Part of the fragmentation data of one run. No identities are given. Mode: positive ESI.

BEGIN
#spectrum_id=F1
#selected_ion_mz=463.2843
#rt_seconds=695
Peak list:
[120.988, 31]
[133.081, 29]
[156.072, 24]
[158.969, 53]
[159.970, 23]
[167.178, 27]
[226.953, 100]
[265.088, 26]
[275.162, 40]
[277.127, 27]
[325.059, 28]
[325.144, 31]
[327.023, 23]
[371.225, 27]
[389.710, 22]
[393.206, 73]
[394.200, 26]
[398.223, 24]
[415.192, 23]
[419.321, 45]
[420.321, 24]
[442.238, 31]
[460.798, 53]
[461.157, 66]
[461.234, 25]
[461.354, 35]
[461.404, 30]
[461.764, 34]
END

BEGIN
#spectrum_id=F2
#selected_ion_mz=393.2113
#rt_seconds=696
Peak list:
[95.086, 5]
[121.101, 5]
[130.160, 6]
[131.160, 5]
[152.142, 6]
[156.145, 6]
[158.965, 8]
[198.181, 5]
[207.101, 5]
[211.237, 6]
[216.154, 6]
[217.115, 5]
[221.969, 5]
[226.211, 4]
[226.861, 4]
[226.959, 5]
[296.183, 4]
[310.281, 4]
[338.331, 8]
[362.196, 6]
[374.338, 4]
[390.390, 4]
[391.122, 7]
[391.188, 3]
[391.249, 4]
[391.370, 6]
[391.449, 5]
[393.211, 100]
END

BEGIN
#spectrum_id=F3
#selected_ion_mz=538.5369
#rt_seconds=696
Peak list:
[129.988, 9]
[226.952, 16]
[232.799, 9]
[254.284, 8]
[265.958, 21]
[268.303, 11]
[283.321, 10]
[284.297, 18]
[288.270, 9]
[312.283, 9]
[315.219, 9]
[335.030, 9]
[423.924, 10]
[436.266, 10]
[440.190, 8]
[453.785, 8]
[458.951, 9]
[473.566, 10]
[494.522, 10]
[495.528, 21]
[507.305, 11]
[535.264, 12]
[535.506, 37]
[536.283, 13]
[536.326, 15]
[536.515, 16]
[536.611, 56]
[538.533, 100]
END

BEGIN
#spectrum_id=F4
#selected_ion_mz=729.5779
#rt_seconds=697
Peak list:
[147.117, 2]
[226.949, 2]
[241.137, 2]
[265.957, 3]
[285.241, 2]
[430.914, 3]
[517.323, 2]
[524.833, 2]
[592.807, 3]
[593.936, 2]
[598.515, 3]
[599.520, 2]
[606.396, 2]
[626.906, 2]
[641.464, 2]
[654.521, 2]
[656.493, 2]
[662.442, 2]
[686.433, 2]
[687.437, 2]
[725.596, 2]
[726.162, 2]
[726.429, 2]
[726.583, 2]
[727.463, 26]
[727.541, 4]
[727.598, 4]
[729.575, 100]
END

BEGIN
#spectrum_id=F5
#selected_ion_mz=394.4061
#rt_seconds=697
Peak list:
[111.112, 4]
[128.143, 5]
[130.155, 8]
[142.129, 7]
[158.965, 6]
[167.142, 7]
[170.153, 7]
[172.169, 5]
[184.167, 5]
[186.187, 5]
[190.909, 5]
[198.184, 4]
[224.982, 6]
[226.216, 4]
[226.951, 15]
[255.901, 5]
[268.256, 5]
[271.152, 5]
[306.206, 4]
[346.799, 4]
[352.964, 5]
[357.164, 5]
[390.747, 4]
[391.810, 4]
[392.192, 4]
[392.370, 4]
[394.403, 100]
END

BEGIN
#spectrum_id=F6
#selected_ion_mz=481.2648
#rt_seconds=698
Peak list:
[149.020, 5]
[179.033, 4]
[226.947, 5]
[227.148, 5]
[232.252, 6]
[240.267, 4]
[251.255, 4]
[255.287, 5]
[282.319, 5]
[284.279, 5]
[285.821, 5]
[291.726, 5]
[310.357, 4]
[345.177, 5]
[378.371, 5]
[413.255, 4]
[416.383, 6]
[430.914, 4]
[433.334, 5]
[434.777, 4]
[441.291, 15]
[442.295, 5]
[444.307, 4]
[450.246, 6]
[478.271, 5]
[479.359, 5]
[479.508, 5]
[481.260, 100]
END

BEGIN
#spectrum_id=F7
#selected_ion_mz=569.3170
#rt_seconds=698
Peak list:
[44.921, 7]
[158.960, 18]
[159.967, 7]
[166.081, 7]
[226.950, 48]
[227.956, 7]
[265.956, 13]
[273.168, 8]
[285.240, 7]
[294.934, 17]
[362.924, 40]
[430.909, 29]
[436.938, 7]
[469.382, 7]
[499.405, 7]
[505.495, 7]
[536.325, 7]
[555.413, 7]
[566.338, 10]
[566.384, 6]
[566.512, 8]
[566.615, 9]
[566.647, 10]
[567.302, 10]
[567.361, 6]
[567.464, 11]
[567.553, 9]
[569.312, 100]
END

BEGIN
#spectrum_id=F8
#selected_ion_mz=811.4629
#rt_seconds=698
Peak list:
[103.078, 7]
[152.028, 7]
[158.962, 6]
[173.128, 6]
[200.120, 7]
[200.949, 8]
[226.949, 17]
[271.002, 6]
[273.053, 7]
[281.070, 7]
[314.197, 7]
[336.933, 6]
[344.250, 7]
[443.938, 7]
[469.188, 6]
[469.911, 9]
[494.559, 10]
[537.915, 7]
[555.222, 26]
[563.361, 7]
[583.248, 30]
[584.253, 10]
[590.384, 6]
[745.561, 6]
[794.302, 7]
[809.446, 18]
[809.544, 9]
[811.462, 100]
END

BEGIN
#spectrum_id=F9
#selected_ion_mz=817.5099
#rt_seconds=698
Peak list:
[122.099, 11]
[138.147, 9]
[158.961, 12]
[174.078, 9]
[226.950, 19]
[239.231, 9]
[275.149, 9]
[325.208, 9]
[337.280, 10]
[345.011, 9]
[372.172, 12]
[445.970, 10]
[469.273, 15]
[491.754, 11]
[538.291, 9]
[539.298, 9]
[575.263, 10]
[691.968, 9]
[749.513, 100]
[750.519, 26]
[751.520, 11]
[764.819, 10]
[771.498, 9]
[813.463, 16]
[814.531, 15]
[814.675, 14]
[815.226, 9]
[815.507, 88]
END

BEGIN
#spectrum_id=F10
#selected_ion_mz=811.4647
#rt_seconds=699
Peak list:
[122.095, 4]
[226.952, 5]
[251.122, 4]
[255.207, 4]
[263.098, 4]
[270.984, 5]
[281.247, 4]
[329.025, 6]
[330.028, 7]
[375.211, 6]
[385.184, 4]
[494.564, 5]
[496.585, 4]
[537.899, 5]
[555.220, 21]
[556.220, 8]
[566.894, 5]
[583.251, 27]
[584.244, 8]
[587.467, 6]
[597.908, 5]
[612.414, 4]
[664.477, 4]
[740.489, 4]
[749.527, 4]
[809.441, 12]
[809.572, 5]
[811.458, 100]
END

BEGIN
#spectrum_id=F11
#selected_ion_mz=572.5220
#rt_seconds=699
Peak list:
[108.078, 9]
[131.048, 5]
[165.008, 6]
[181.985, 5]
[188.109, 5]
[194.997, 5]
[199.082, 7]
[210.225, 6]
[233.084, 6]
[265.953, 5]
[265.999, 5]
[315.178, 6]
[320.170, 7]
[333.188, 5]
[420.361, 5]
[437.025, 5]
[437.245, 5]
[483.346, 5]
[503.286, 7]
[524.545, 5]
[532.469, 5]
[569.314, 25]
[569.497, 6]
[569.834, 9]
[569.882, 6]
[570.319, 32]
[570.861, 8]
[572.519, 100]
END

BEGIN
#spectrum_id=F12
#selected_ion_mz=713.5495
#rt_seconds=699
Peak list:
[108.080, 2]
[154.050, 7]
[173.136, 2]
[176.037, 3]
[226.950, 4]
[294.141, 2]
[374.271, 3]
[375.265, 2]
[390.252, 3]
[401.019, 2]
[430.909, 2]
[438.299, 2]
[444.359, 2]
[467.800, 2]
[552.480, 2]
[563.367, 3]
[582.484, 11]
[613.424, 2]
[678.997, 2]
[680.601, 2]
[709.583, 3]
[710.472, 3]
[710.665, 7]
[711.176, 3]
[711.423, 5]
[711.559, 3]
[711.662, 2]
[713.542, 100]
END

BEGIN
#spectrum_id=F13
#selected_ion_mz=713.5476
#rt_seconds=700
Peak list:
[158.960, 2]
[226.949, 2]
[317.190, 1]
[330.875, 1]
[350.072, 1]
[362.927, 1]
[391.251, 1]
[451.354, 1]
[540.930, 1]
[581.890, 1]
[582.486, 7]
[583.490, 2]
[627.973, 1]
[671.389, 1]
[684.315, 1]
[693.346, 1]
[696.536, 1]
[707.081, 1]
[709.215, 1]
[710.461, 1]
[710.531, 2]
[710.661, 1]
[710.724, 1]
[711.215, 1]
[711.427, 4]
[711.608, 1]
[711.677, 1]
[713.544, 100]
END

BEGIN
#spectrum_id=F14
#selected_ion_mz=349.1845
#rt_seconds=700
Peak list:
[114.126, 4]
[144.842, 5]
[187.114, 6]
[189.028, 4]
[241.175, 5]
[336.747, 6]
[347.062, 5]
[347.135, 8]
[347.163, 5]
[349.182, 100]
END

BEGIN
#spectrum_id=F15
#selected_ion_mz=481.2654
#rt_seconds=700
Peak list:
[127.037, 7]
[175.064, 6]
[209.027, 5]
[223.962, 7]
[228.233, 7]
[257.100, 6]
[274.183, 6]
[275.166, 6]
[289.701, 6]
[303.961, 7]
[313.201, 5]
[343.992, 5]
[372.264, 6]
[391.184, 6]
[394.122, 8]
[441.125, 6]
[441.298, 11]
[441.401, 8]
[442.310, 5]
[459.133, 6]
[476.819, 6]
[478.311, 6]
[478.768, 7]
[479.091, 7]
[479.239, 8]
[479.309, 4]
[481.262, 100]
END

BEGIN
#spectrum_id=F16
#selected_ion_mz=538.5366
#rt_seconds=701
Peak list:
[119.092, 11]
[129.986, 13]
[195.065, 9]
[231.086, 8]
[246.099, 9]
[265.963, 14]
[269.964, 9]
[270.308, 9]
[280.307, 9]
[284.315, 9]
[291.152, 9]
[297.091, 9]
[431.446, 9]
[454.815, 9]
[468.463, 17]
[482.512, 9]
[492.552, 9]
[494.532, 27]
[506.700, 11]
[507.278, 15]
[535.272, 31]
[535.319, 9]
[535.511, 26]
[536.275, 14]
[536.400, 10]
[536.501, 22]
[536.606, 39]
[538.532, 100]
END

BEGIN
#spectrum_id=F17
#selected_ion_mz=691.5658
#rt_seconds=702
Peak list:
[126.097, 7]
[148.110, 7]
[226.947, 8]
[271.081, 9]
[274.244, 11]
[274.251, 8]
[290.248, 22]
[291.250, 8]
[378.247, 6]
[417.282, 7]
[420.886, 10]
[430.911, 7]
[435.280, 7]
[488.776, 7]
[511.264, 8]
[525.278, 8]
[540.884, 7]
[602.467, 8]
[652.415, 9]
[671.570, 18]
[673.126, 6]
[673.551, 100]
[674.550, 49]
[675.556, 9]
[688.390, 10]
[688.518, 8]
[689.401, 8]
[689.504, 38]
END

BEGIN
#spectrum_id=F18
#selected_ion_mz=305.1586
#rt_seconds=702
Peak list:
[129.986, 3]
[136.073, 3]
[163.951, 4]
[257.093, 3]
[303.106, 7]
[303.138, 8]
[305.157, 100]
END

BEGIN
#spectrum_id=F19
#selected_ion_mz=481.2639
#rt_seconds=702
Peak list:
[141.167, 5]
[149.020, 5]
[149.132, 4]
[155.070, 6]
[243.936, 4]
[256.302, 4]
[286.316, 4]
[341.192, 5]
[344.386, 4]
[414.267, 6]
[415.154, 4]
[429.127, 4]
[441.292, 14]
[442.216, 4]
[442.301, 10]
[451.370, 4]
[474.813, 6]
[475.672, 5]
[478.475, 5]
[478.541, 4]
[478.776, 6]
[478.829, 5]
[479.215, 4]
[479.247, 5]
[479.395, 4]
[479.495, 4]
[479.548, 4]
[481.260, 100]
END

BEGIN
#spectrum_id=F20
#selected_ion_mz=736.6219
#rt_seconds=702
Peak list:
[90.975, 8]
[94.065, 9]
[222.078, 8]
[226.951, 15]
[239.127, 9]
[269.088, 8]
[271.201, 11]
[273.220, 13]
[290.247, 92]
[292.272, 9]
[310.179, 8]
[421.304, 11]
[422.304, 10]
[495.567, 8]
[542.484, 16]
[570.352, 8]
[614.761, 10]
[655.542, 13]
[673.550, 100]
[674.552, 60]
[691.562, 37]
[692.561, 31]
[693.555, 15]
[718.477, 12]
[733.008, 9]
[733.843, 10]
[734.430, 10]
[734.550, 14]
END

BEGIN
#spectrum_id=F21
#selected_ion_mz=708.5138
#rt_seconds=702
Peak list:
[158.962, 26]
[236.148, 31]
[301.174, 17]
[335.073, 17]
[384.162, 18]
[432.187, 22]
[439.201, 21]
[469.338, 23]
[495.263, 79]
[496.267, 28]
[551.322, 63]
[552.335, 16]
[553.337, 17]
[563.349, 17]
[574.538, 19]
[607.391, 17]
[619.559, 17]
[637.404, 21]
[651.454, 17]
[663.453, 55]
[663.577, 15]
[664.446, 58]
[695.553, 20]
[705.402, 21]
[705.526, 19]
[706.464, 16]
[706.564, 49]
[708.508, 100]
END

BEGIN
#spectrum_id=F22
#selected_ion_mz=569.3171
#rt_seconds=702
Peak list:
[158.965, 20]
[226.950, 45]
[227.946, 11]
[232.131, 7]
[258.275, 8]
[265.962, 10]
[266.975, 9]
[280.206, 7]
[294.934, 13]
[311.196, 8]
[362.271, 9]
[362.928, 22]
[367.205, 7]
[430.912, 11]
[432.916, 7]
[454.360, 7]
[458.945, 8]
[522.569, 13]
[526.534, 8]
[556.206, 7]
[562.844, 8]
[566.054, 8]
[566.305, 9]
[566.412, 9]
[566.485, 7]
[566.615, 12]
[567.291, 10]
[569.314, 100]
END

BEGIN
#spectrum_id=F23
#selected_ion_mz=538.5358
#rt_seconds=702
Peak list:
[122.095, 17]
[138.124, 8]
[226.945, 12]
[240.267, 8]
[242.288, 8]
[270.304, 8]
[284.299, 10]
[296.333, 7]
[307.793, 8]
[316.315, 8]
[366.408, 8]
[401.938, 8]
[446.214, 7]
[447.222, 8]
[468.399, 10]
[469.456, 14]
[476.432, 7]
[491.408, 8]
[492.558, 9]
[496.305, 7]
[507.301, 8]
[508.255, 7]
[535.385, 13]
[535.504, 19]
[536.265, 19]
[536.512, 19]
[536.620, 41]
[538.534, 100]
END

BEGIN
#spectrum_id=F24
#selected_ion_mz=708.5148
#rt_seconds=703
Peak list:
[333.068, 3]
[384.136, 5]
[439.201, 32]
[440.211, 12]
[468.326, 5]
[474.380, 6]
[474.427, 4]
[494.569, 4]
[495.263, 100]
[496.268, 28]
[496.369, 4]
[497.270, 7]
[511.270, 6]
[512.280, 4]
[551.326, 58]
[552.328, 13]
[553.338, 12]
[582.477, 4]
[607.386, 10]
[608.389, 9]
[609.396, 4]
[663.452, 69]
[664.453, 34]
[665.455, 6]
[666.474, 5]
[705.516, 5]
[706.563, 7]
[708.505, 68]
END

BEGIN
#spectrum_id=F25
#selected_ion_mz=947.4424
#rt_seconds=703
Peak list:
[214.156, 12]
[215.042, 12]
[226.953, 19]
[265.968, 22]
[385.199, 11]
[494.571, 12]
[499.907, 13]
[565.305, 11]
[583.250, 10]
[623.252, 11]
[647.396, 15]
[703.949, 13]
[720.820, 11]
[738.431, 11]
[809.448, 26]
[810.460, 19]
[811.459, 100]
[812.465, 53]
[813.451, 20]
[814.453, 16]
[815.463, 10]
[816.799, 10]
[879.438, 21]
[880.478, 14]
[943.565, 12]
[943.709, 13]
[945.348, 19]
[947.437, 69]
END

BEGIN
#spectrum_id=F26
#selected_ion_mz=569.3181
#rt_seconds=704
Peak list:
[129.986, 7]
[158.961, 11]
[188.103, 7]
[226.950, 39]
[256.216, 9]
[271.014, 9]
[294.938, 23]
[296.984, 7]
[313.172, 8]
[356.242, 7]
[362.930, 27]
[399.267, 7]
[400.062, 7]
[430.909, 11]
[431.930, 7]
[454.042, 8]
[524.503, 7]
[534.331, 7]
[566.325, 7]
[566.528, 11]
[566.613, 9]
[567.338, 8]
[567.387, 10]
[567.455, 7]
[567.497, 8]
[567.550, 7]
[567.628, 7]
[569.313, 100]
END

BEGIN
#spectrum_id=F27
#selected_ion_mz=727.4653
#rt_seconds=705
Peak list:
[685.433, 100]
[686.436, 52]
[687.441, 14]
[727.459, 7]
END

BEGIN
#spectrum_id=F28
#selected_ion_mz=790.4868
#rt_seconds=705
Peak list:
[122.095, 60]
[123.099, 31]
[124.091, 19]
[125.108, 88]
[127.079, 19]
[162.905, 19]
[226.949, 18]
[244.919, 20]
[249.010, 22]
[266.846, 20]
[325.237, 19]
[353.268, 27]
[453.312, 18]
[463.282, 19]
[463.777, 18]
[464.282, 19]
[495.256, 19]
[552.465, 23]
[563.460, 100]
[564.467, 45]
[605.395, 20]
[667.301, 18]
[668.412, 22]
[685.427, 18]
[787.464, 24]
[788.570, 19]
[788.701, 18]
[790.482, 65]
END

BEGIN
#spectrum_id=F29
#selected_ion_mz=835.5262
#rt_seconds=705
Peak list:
[101.117, 4]
[171.060, 4]
[173.077, 100]
[174.082, 6]
[174.124, 3]
[176.137, 5]
[226.950, 9]
[339.898, 4]
[362.926, 7]
[430.918, 8]
[439.153, 3]
[511.251, 3]
[555.219, 4]
[566.892, 5]
[613.477, 6]
[634.878, 4]
[771.489, 5]
[795.552, 4]
[809.200, 3]
[832.632, 4]
END

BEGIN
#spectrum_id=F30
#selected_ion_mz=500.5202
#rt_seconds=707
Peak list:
[106.968, 7]
[151.095, 8]
[158.965, 14]
[165.008, 7]
[219.115, 8]
[226.951, 57]
[230.082, 11]
[239.148, 8]
[267.155, 9]
[299.018, 8]
[317.303, 9]
[333.111, 8]
[362.928, 19]
[367.193, 8]
[411.282, 7]
[430.434, 9]
[431.437, 8]
[439.191, 8]
[444.718, 9]
[454.971, 9]
[497.287, 10]
[497.481, 10]
[497.565, 23]
[497.814, 8]
[498.332, 9]
[498.500, 9]
[498.569, 8]
[500.516, 100]
END

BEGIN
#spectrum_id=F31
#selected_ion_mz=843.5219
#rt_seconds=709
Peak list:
[153.054, 12]
[174.987, 7]
[178.161, 9]
[183.060, 16]
[184.072, 8]
[184.160, 7]
[185.070, 7]
[259.074, 8]
[313.266, 14]
[315.187, 7]
[497.309, 18]
[519.291, 10]
[533.352, 11]
[543.308, 7]
[608.923, 8]
[615.478, 11]
[641.471, 8]
[703.898, 8]
[758.239, 8]
[772.482, 14]
[775.533, 100]
[776.538, 72]
[777.539, 11]
[838.772, 9]
[840.500, 21]
[841.489, 8]
[841.526, 13]
[841.673, 10]
END

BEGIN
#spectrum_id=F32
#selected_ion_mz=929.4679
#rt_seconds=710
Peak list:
[139.073, 12]
[226.953, 23]
[265.185, 10]
[265.967, 18]
[269.204, 20]
[271.079, 68]
[272.093, 22]
[273.162, 11]
[333.952, 17]
[347.025, 10]
[385.204, 11]
[430.910, 20]
[494.564, 12]
[495.572, 14]
[520.823, 10]
[583.249, 15]
[584.258, 12]
[605.225, 11]
[624.854, 16]
[669.391, 11]
[713.471, 13]
[811.469, 12]
[859.532, 14]
[861.474, 100]
[862.481, 29]
[864.491, 13]
[893.615, 10]
[929.469, 47]
END

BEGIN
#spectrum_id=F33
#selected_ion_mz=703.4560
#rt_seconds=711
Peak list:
[114.068, 6]
[158.966, 11]
[162.107, 5]
[226.952, 13]
[236.148, 5]
[292.302, 6]
[362.935, 9]
[375.104, 6]
[383.138, 6]
[390.240, 9]
[401.937, 6]
[430.913, 31]
[439.204, 14]
[474.371, 6]
[495.266, 100]
[496.382, 7]
[498.904, 9]
[551.328, 47]
[566.884, 21]
[607.392, 9]
[639.394, 7]
[658.566, 7]
[663.457, 90]
[682.628, 8]
[699.630, 6]
[701.392, 27]
[701.593, 7]
[703.454, 26]
END

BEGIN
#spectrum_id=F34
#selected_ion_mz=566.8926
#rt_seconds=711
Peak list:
[158.962, 71]
[168.085, 26]
[210.113, 38]
[213.037, 29]
[226.950, 62]
[242.289, 26]
[254.242, 28]
[259.278, 26]
[265.963, 46]
[294.938, 46]
[362.921, 39]
[364.924, 33]
[430.919, 100]
[464.291, 24]
[481.272, 24]
[483.378, 27]
[511.870, 30]
[522.273, 30]
[522.424, 28]
[529.820, 27]
[529.870, 27]
[548.522, 25]
[563.364, 29]
[563.860, 33]
[564.345, 34]
[564.550, 86]
[565.330, 89]
[565.385, 36]
END

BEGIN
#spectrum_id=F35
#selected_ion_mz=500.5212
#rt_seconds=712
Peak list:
[158.962, 13]
[161.017, 8]
[217.114, 7]
[224.806, 8]
[226.952, 90]
[227.953, 7]
[244.970, 8]
[248.189, 7]
[253.877, 7]
[257.151, 7]
[258.816, 7]
[294.939, 8]
[297.146, 8]
[362.927, 23]
[411.284, 11]
[417.970, 8]
[430.447, 8]
[431.340, 8]
[431.460, 10]
[431.903, 7]
[437.238, 8]
[459.019, 7]
[491.777, 7]
[497.349, 7]
[497.573, 25]
[498.299, 8]
[498.797, 8]
[500.518, 100]
END

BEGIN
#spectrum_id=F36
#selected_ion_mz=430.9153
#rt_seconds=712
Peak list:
[158.025, 11]
[158.962, 14]
[170.998, 8]
[186.989, 9]
[204.178, 10]
[226.918, 9]
[226.951, 100]
[227.949, 7]
[228.967, 11]
[252.866, 7]
[262.134, 10]
[264.864, 9]
[266.161, 7]
[309.191, 17]
[320.865, 8]
[345.148, 11]
[362.925, 16]
[385.204, 9]
[415.253, 14]
[428.294, 8]
[429.175, 6]
[429.239, 17]
[429.281, 8]
[429.322, 29]
END

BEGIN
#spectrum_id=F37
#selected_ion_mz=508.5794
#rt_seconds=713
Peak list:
[117.959, 6]
[137.059, 6]
[191.179, 6]
[200.103, 10]
[201.073, 6]
[215.084, 6]
[216.092, 6]
[216.927, 6]
[224.114, 6]
[226.947, 11]
[226.974, 7]
[228.154, 6]
[243.118, 6]
[254.288, 9]
[304.974, 10]
[333.039, 6]
[346.195, 7]
[351.384, 6]
[367.193, 6]
[396.330, 6]
[423.137, 7]
[442.455, 6]
[463.403, 6]
[466.456, 6]
[469.337, 7]
[506.561, 11]
[507.076, 7]
[508.582, 100]
END

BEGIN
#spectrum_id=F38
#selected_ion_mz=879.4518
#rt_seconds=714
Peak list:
[137.138, 7]
[217.103, 24]
[218.112, 14]
[226.945, 10]
[245.097, 6]
[265.957, 10]
[294.943, 6]
[304.203, 6]
[345.014, 6]
[442.274, 6]
[494.547, 8]
[538.844, 6]
[555.222, 20]
[583.251, 19]
[584.246, 8]
[585.258, 7]
[586.253, 8]
[599.514, 8]
[809.522, 8]
[811.456, 100]
[812.361, 6]
[812.462, 30]
[812.573, 6]
[813.460, 20]
[814.460, 7]
[877.156, 6]
[877.528, 6]
[879.440, 54]
END

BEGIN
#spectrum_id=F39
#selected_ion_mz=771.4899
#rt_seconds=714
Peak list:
[80.892, 8]
[90.980, 9]
[108.078, 18]
[158.960, 21]
[226.949, 44]
[362.923, 13]
[430.910, 15]
[431.268, 10]
[445.284, 8]
[481.248, 8]
[485.321, 8]
[494.562, 8]
[526.305, 8]
[570.874, 8]
[577.790, 8]
[613.497, 9]
[634.859, 13]
[636.453, 11]
[687.513, 13]
[688.518, 10]
[713.449, 8]
[758.999, 8]
[767.619, 13]
[768.487, 10]
[768.890, 9]
[769.459, 10]
[769.518, 15]
[771.484, 100]
END

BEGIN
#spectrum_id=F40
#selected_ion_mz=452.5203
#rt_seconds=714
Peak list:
[127.032, 6]
[171.063, 6]
[210.196, 7]
[216.926, 8]
[226.947, 7]
[240.223, 6]
[256.302, 6]
[265.963, 7]
[315.158, 8]
[388.146, 7]
[393.205, 7]
[410.967, 7]
[413.262, 8]
[418.982, 8]
[419.745, 6]
[423.230, 6]
[449.376, 6]
[450.300, 10]
[450.387, 7]
[450.744, 8]
[452.517, 100]
END

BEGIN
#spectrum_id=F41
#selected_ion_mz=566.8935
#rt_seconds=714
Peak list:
[111.044, 14]
[158.963, 34]
[226.950, 100]
[230.266, 11]
[269.218, 13]
[294.938, 23]
[322.310, 12]
[342.155, 11]
[362.928, 39]
[372.133, 12]
[402.071, 13]
[430.910, 52]
[467.249, 11]
[481.344, 15]
[494.464, 20]
[520.548, 12]
[522.507, 17]
[522.562, 20]
[523.568, 33]
[529.817, 14]
[531.298, 13]
[532.312, 14]
[532.381, 16]
[564.255, 17]
[564.433, 12]
[564.545, 56]
[564.618, 15]
[565.332, 37]
END

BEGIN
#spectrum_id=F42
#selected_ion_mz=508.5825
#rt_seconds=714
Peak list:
[184.893, 6]
[193.157, 7]
[194.995, 6]
[221.117, 6]
[230.106, 6]
[231.109, 13]
[236.245, 7]
[255.280, 7]
[264.129, 7]
[268.301, 8]
[270.300, 7]
[275.105, 6]
[301.988, 8]
[343.227, 6]
[375.199, 7]
[437.242, 9]
[439.224, 8]
[459.264, 7]
[465.366, 7]
[468.816, 7]
[469.349, 11]
[492.547, 7]
[497.804, 8]
[505.519, 7]
[506.300, 7]
[506.380, 7]
[506.555, 10]
[508.579, 100]
END

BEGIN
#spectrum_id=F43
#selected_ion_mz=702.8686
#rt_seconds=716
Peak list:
[158.963, 25]
[159.970, 12]
[194.121, 11]
[226.953, 63]
[236.144, 17]
[292.897, 13]
[330.263, 11]
[362.926, 28]
[363.185, 12]
[368.399, 11]
[372.237, 11]
[390.250, 16]
[430.911, 100]
[431.914, 11]
[468.296, 13]
[498.903, 27]
[510.272, 12]
[566.889, 18]
[613.494, 14]
[638.425, 13]
[680.627, 12]
[699.389, 15]
[699.427, 13]
[699.497, 25]
[699.954, 14]
[700.410, 22]
[700.488, 16]
[700.522, 20]
END

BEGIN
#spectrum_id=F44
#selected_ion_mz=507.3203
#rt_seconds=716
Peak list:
[155.069, 10]
[173.081, 9]
[184.221, 10]
[226.952, 20]
[244.129, 10]
[317.807, 10]
[425.174, 10]
[435.209, 10]
[437.239, 32]
[437.291, 9]
[438.237, 29]
[439.291, 10]
[440.949, 11]
[442.015, 9]
[458.293, 12]
[459.214, 20]
[464.507, 15]
[492.551, 18]
[493.260, 11]
[499.921, 9]
[504.509, 24]
[504.547, 15]
[505.182, 11]
[505.233, 17]
[505.323, 10]
[505.433, 15]
[505.584, 10]
[507.323, 100]
END

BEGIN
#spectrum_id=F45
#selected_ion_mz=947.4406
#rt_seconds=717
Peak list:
[129.984, 10]
[147.117, 10]
[199.170, 10]
[200.952, 16]
[226.952, 17]
[265.963, 12]
[273.172, 10]
[281.181, 11]
[295.944, 11]
[320.154, 10]
[362.930, 14]
[382.273, 10]
[382.740, 13]
[432.913, 12]
[494.562, 11]
[495.569, 10]
[507.207, 11]
[522.598, 10]
[589.245, 16]
[673.891, 11]
[811.466, 100]
[812.463, 37]
[813.476, 20]
[879.468, 11]
[902.424, 13]
[902.857, 13]
[943.551, 12]
[947.438, 31]
END

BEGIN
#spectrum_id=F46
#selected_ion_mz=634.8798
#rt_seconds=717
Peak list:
[156.075, 25]
[158.961, 35]
[187.120, 20]
[226.954, 100]
[265.958, 18]
[281.117, 18]
[347.156, 19]
[362.933, 31]
[379.201, 21]
[380.283, 18]
[409.401, 18]
[430.914, 57]
[431.920, 22]
[432.925, 20]
[462.865, 19]
[486.377, 18]
[496.174, 19]
[512.217, 18]
[520.580, 21]
[565.482, 44]
[570.322, 19]
[573.110, 19]
[605.457, 22]
[631.271, 22]
[631.520, 31]
[632.320, 31]
[632.523, 34]
[632.563, 25]
END

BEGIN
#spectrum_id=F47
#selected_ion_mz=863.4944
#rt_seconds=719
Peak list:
[165.057, 8]
[201.070, 8]
[226.948, 10]
[270.984, 16]
[323.187, 7]
[345.230, 9]
[353.799, 8]
[372.984, 7]
[418.194, 7]
[441.293, 8]
[446.257, 7]
[457.357, 8]
[583.248, 20]
[584.250, 10]
[605.239, 11]
[607.247, 12]
[608.269, 8]
[727.485, 9]
[728.795, 11]
[732.497, 8]
[748.495, 8]
[859.541, 35]
[860.546, 44]
[861.477, 47]
[861.539, 11]
[861.602, 9]
[861.675, 9]
[863.490, 100]
END

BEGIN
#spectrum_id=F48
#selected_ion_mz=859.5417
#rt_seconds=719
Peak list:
[108.078, 11]
[158.959, 10]
[220.160, 10]
[226.950, 29]
[237.167, 10]
[284.907, 11]
[295.194, 11]
[313.285, 10]
[351.198, 10]
[363.216, 11]
[369.210, 9]
[369.363, 9]
[441.296, 17]
[510.385, 10]
[522.590, 13]
[583.255, 17]
[589.032, 10]
[592.810, 10]
[607.241, 10]
[630.445, 11]
[746.694, 9]
[856.622, 15]
[856.666, 15]
[856.749, 16]
[857.193, 10]
[857.702, 10]
[857.904, 12]
[859.538, 100]
END

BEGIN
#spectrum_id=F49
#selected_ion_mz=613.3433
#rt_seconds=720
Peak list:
[112.921, 7]
[135.116, 7]
[205.009, 6]
[211.118, 9]
[226.939, 6]
[227.206, 8]
[236.993, 9]
[244.176, 8]
[255.186, 10]
[258.141, 7]
[266.139, 9]
[282.311, 6]
[285.327, 7]
[320.848, 6]
[346.322, 7]
[355.204, 7]
[543.337, 7]
[548.578, 7]
[554.462, 7]
[554.565, 6]
[601.858, 7]
[609.374, 8]
[610.675, 11]
[610.927, 7]
[611.404, 12]
[611.465, 7]
[611.554, 7]
[613.340, 100]
END

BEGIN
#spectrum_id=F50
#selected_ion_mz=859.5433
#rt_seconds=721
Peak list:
[142.940, 12]
[156.142, 14]
[179.119, 14]
[226.950, 30]
[231.002, 16]
[290.193, 13]
[326.283, 12]
[367.973, 13]
[407.238, 13]
[412.249, 16]
[427.271, 12]
[428.947, 13]
[441.294, 12]
[466.542, 17]
[533.354, 12]
[583.249, 57]
[607.258, 14]
[711.593, 12]
[726.512, 12]
[773.509, 14]
[789.388, 13]
[802.933, 12]
[819.508, 12]
[856.600, 15]
[857.476, 16]
[857.592, 18]
[857.672, 19]
[859.546, 100]
END

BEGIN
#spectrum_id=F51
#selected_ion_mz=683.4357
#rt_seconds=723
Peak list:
[134.075, 6]
[151.144, 5]
[158.967, 6]
[175.130, 5]
[219.181, 4]
[260.073, 5]
[260.118, 5]
[331.161, 4]
[340.326, 5]
[393.289, 6]
[433.310, 5]
[445.315, 5]
[472.371, 5]
[475.348, 5]
[479.274, 5]
[507.274, 5]
[522.611, 6]
[539.285, 5]
[567.576, 5]
[613.344, 9]
[614.323, 5]
[623.468, 5]
[636.546, 5]
[636.607, 5]
[637.340, 5]
[640.479, 5]
[681.415, 9]
[683.434, 100]
END

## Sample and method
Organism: Cyanobacteria
Instrument: maXis
Study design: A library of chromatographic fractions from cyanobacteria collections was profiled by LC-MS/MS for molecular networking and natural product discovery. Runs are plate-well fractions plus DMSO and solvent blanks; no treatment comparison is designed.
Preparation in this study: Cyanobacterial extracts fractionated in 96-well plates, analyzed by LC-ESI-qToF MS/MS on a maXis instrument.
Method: LC-ESI-qToF MS/MS, maXis
Dataset: Cyanobacteria
